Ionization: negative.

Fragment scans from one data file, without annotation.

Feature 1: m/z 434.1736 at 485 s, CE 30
224.098 100
225.101 71
226.102 52
223.094 48

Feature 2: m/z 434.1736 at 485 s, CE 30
225.100 100
96.862 71
224.097 66

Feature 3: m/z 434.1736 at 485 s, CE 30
224.099 100
225.101 76
226.103 61
223.095 59

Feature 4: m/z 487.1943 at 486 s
487.194 100

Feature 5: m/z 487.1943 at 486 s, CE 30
251.090 100

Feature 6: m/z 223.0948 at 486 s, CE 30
223.095 100
179.105 53
153.053 12
123.078 6
109.063 6
111.042 4
205.085 2

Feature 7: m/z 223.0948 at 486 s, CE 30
223.095 100
179.105 49
153.053 12
109.063 6
123.078 5
111.042 5
96.859 4
205.083 2

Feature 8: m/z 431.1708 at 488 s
431.171 100
223.095 5

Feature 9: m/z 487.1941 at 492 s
487.194 100

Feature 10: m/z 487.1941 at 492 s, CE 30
251.091 100
72.364 83
96.863 71

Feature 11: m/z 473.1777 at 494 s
473.178 100

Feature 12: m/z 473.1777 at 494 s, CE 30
137.021 100
